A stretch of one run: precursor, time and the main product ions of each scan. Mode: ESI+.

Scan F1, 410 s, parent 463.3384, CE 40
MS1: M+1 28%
(88.112 11), (105.109 2), (112.896 14), (114.894 5), (337.240 5), (351.216 4), (463.337 100)

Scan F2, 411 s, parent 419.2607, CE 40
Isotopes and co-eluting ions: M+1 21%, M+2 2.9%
(418.995 1), (419.261 100), (419.464 1)

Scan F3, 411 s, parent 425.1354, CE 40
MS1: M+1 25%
(85.029 29), (112.896 5), (114.894 6), (203.127 4), (212.919 8), (303.042 15), (347.125 4), (348.127 4), (365.189 15), (370.706 4), (387.843 5), (425.132 100)

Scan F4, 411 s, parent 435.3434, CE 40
(112.896 4), (114.893 3), (310.017 1), (337.228 3), (435.345 100)

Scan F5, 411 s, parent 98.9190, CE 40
(56.050 18), (57.070 44), (70.066 18), (98.919 100)

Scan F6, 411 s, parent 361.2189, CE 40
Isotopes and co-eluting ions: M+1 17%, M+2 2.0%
(361.219 100), (361.385 1), (361.429 1)

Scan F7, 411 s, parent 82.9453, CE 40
(53.003 4), (53.039 3), (55.055 100), (56.050 3), (82.945 23)

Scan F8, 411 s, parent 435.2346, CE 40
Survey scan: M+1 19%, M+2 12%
(86.097 1), (112.896 1), (114.893 1), (209.132 1), (215.114 1), (215.155 1), (303.038 1), (337.237 3), (435.234 100)

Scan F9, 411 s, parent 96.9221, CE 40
(55.019 14), (55.055 52), (67.055 15), (68.058 10), (69.071 28), (79.055 43), (96.922 100)

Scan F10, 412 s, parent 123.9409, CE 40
(54.958 38), (79.054 44), (80.049 66), (81.070 100)

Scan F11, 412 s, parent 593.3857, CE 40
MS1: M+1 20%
(65.928 3), (65.934 3), (95.086 2), (112.896 8), (114.893 3), (282.280 5), (310.311 3), (311.313 3), (312.326 9), (535.344 3), (593.386 100)

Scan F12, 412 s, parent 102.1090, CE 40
(58.066 2), (60.045 3), (60.081 100), (61.084 3), (74.097 3)

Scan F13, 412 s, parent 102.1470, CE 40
(58.066 2), (60.045 4), (60.081 100), (61.084 3), (74.097 4)

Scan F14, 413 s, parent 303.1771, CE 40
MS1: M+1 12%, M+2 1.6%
(58.066 1), (91.054 3), (212.238 1), (303.177 100)

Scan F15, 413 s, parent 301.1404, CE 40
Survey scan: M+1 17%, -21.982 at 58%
(57.070 3), (70.065 2), (88.076 3), (96.920 2), (98.918 4), (106.086 3), (282.280 3), (284.292 3), (301.141 100)

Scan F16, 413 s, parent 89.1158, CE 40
(72.045 77), (72.081 12), (73.066 3), (89.116 100)

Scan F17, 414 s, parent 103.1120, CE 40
(58.065 5), (60.044 4), (60.081 100), (61.085 97), (75.101 4)

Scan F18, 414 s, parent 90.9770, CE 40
(65.039 100), (66.363 13)

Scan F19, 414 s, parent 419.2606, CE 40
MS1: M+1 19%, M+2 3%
(418.997 1), (419.051 1), (419.260 100)

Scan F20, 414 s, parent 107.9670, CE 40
(67.055 100), (79.054 10), (81.070 21), (93.057 13)

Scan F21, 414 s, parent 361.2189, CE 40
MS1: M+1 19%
(361.006 1), (361.219 100), (361.388 1), (361.432 1)

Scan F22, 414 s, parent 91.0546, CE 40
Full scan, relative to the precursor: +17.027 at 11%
(65.039 17), (82.148 1), (91.055 100)

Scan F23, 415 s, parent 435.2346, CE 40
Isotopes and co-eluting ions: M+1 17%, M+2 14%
(86.095 1), (112.896 1), (125.000 1), (192.127 1), (209.134 3), (210.139 2), (211.139 1), (217.772 1), (321.261 1), (322.260 1), (390.071 1), (435.232 100)

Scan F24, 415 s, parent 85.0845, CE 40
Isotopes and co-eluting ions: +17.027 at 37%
(56.982 42), (58.066 67), (67.054 75), (69.034 52), (69.070 100)

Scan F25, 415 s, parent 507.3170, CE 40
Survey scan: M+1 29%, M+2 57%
(80.948 100), (86.097 1), (104.107 2), (124.999 1), (184.074 2), (449.359 45), (450.361 10), (498.344 1)

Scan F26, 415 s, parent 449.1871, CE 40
(337.235 100)

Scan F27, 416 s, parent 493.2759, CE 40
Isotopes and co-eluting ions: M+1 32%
(57.054 1), (57.940 1), (80.948 1), (86.096 2), (184.073 9), (303.016 2), (303.084 2), (320.672 1), (446.999 1), (451.371 2), (493.277 100)

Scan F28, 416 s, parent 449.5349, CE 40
(50.037 40), (337.234 100)

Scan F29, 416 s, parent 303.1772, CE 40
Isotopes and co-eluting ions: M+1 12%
(58.066 2), (91.054 5), (212.237 2), (303.177 100)

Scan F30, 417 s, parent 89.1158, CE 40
(72.045 75), (72.081 9), (83.069 4), (89.116 100)

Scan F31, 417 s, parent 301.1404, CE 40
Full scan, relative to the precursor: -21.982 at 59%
(57.044 2), (57.070 4), (70.065 4), (88.075 7), (96.923 3), (106.086 3), (282.274 3), (284.290 5), (301.142 100)

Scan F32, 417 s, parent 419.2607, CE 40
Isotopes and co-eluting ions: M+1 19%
(418.993 1), (419.261 100), (419.468 1)

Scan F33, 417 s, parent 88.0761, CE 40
(53.003 5), (55.055 6), (70.066 13), (72.045 30), (88.076 100)

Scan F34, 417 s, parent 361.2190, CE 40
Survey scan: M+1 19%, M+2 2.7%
(361.219 100), (361.387 1), (361.429 1)

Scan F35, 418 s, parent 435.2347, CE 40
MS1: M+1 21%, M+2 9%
(209.135 1), (210.139 1), (303.063 1), (435.232 100)

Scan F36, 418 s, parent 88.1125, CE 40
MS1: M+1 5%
(53.003 1), (55.055 1), (70.065 2), (72.045 3), (88.112 100)

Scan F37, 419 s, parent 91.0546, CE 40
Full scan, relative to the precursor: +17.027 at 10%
(65.039 18), (67.338 1), (91.055 100)

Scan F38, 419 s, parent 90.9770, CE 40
(50.992 7), (58.090 8), (65.039 100)

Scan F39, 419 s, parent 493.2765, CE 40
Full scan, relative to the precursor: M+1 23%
(86.097 2), (104.106 1), (148.957 1), (184.073 4), (493.276 100)

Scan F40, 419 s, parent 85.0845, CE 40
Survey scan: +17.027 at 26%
(58.066 100), (68.024 54), (69.070 75), (85.087 51)

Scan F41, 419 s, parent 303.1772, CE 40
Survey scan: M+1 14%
(58.066 2), (88.075 1), (91.055 5), (212.236 2), (303.177 100)

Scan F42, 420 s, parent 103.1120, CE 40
(53.928 2), (58.066 5), (60.045 3), (60.081 100), (61.085 99), (61.968 3), (75.100 3), (95.050 3)

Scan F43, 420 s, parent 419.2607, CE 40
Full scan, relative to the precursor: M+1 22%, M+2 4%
(418.995 1), (419.261 100)

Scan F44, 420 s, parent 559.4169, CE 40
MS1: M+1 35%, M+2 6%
(96.056 9), (104.106 5), (149.183 3), (163.072 16), (177.088 100), (178.091 5), (179.103 61), (180.107 4), (193.119 81), (194.122 5), (195.135 3), (209.149 7), (251.160 5), (303.071 5), (309.203 57), (310.204 7), (325.233 9), (367.242 5), (441.317 48), (442.321 8), (501.251 4)

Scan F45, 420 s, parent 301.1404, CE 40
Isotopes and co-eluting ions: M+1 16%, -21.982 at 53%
(57.070 3), (60.045 1), (70.065 4), (88.075 5), (98.918 3), (106.085 3), (189.862 2), (239.735 1), (282.273 3), (284.292 4), (301.141 100)

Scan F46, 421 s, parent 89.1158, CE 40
(63.895 4), (72.045 74), (72.081 10), (89.116 100)

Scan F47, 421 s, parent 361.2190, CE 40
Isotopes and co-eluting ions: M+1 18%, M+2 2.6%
(361.219 100), (361.386 1), (361.431 1)

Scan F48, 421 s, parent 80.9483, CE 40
(53.003 3), (53.039 29), (54.042 2), (55.055 3), (62.014 2), (65.039 5), (66.047 3), (79.055 100), (80.948 55)

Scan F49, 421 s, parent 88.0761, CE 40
(53.003 5), (55.055 5), (70.066 11), (72.045 24), (88.076 100)

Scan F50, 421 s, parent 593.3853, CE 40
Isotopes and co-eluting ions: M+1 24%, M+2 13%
(65.928 3), (114.893 2), (240.868 2), (364.258 3), (535.343 6), (593.386 100)

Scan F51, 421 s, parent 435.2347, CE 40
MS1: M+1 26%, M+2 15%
(209.135 1), (210.138 1), (303.054 4), (435.233 100)

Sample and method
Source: Homo sapiens
Instrument: Thermo Q Exactive HF-X Orbitrap
Study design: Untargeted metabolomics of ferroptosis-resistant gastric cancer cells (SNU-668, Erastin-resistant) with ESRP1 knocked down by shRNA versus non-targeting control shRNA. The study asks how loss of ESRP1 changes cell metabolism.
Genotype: non-targeting control shRNA
Method: positive ion mode
Material: gastric cancer cells
Strain: SNU-668 Erastin-resistant
Sample: chromatography: Reversed phase; ACQUITY UPLC HSS T3 (100 x 2.1 mm, 1.8 µm)
Study: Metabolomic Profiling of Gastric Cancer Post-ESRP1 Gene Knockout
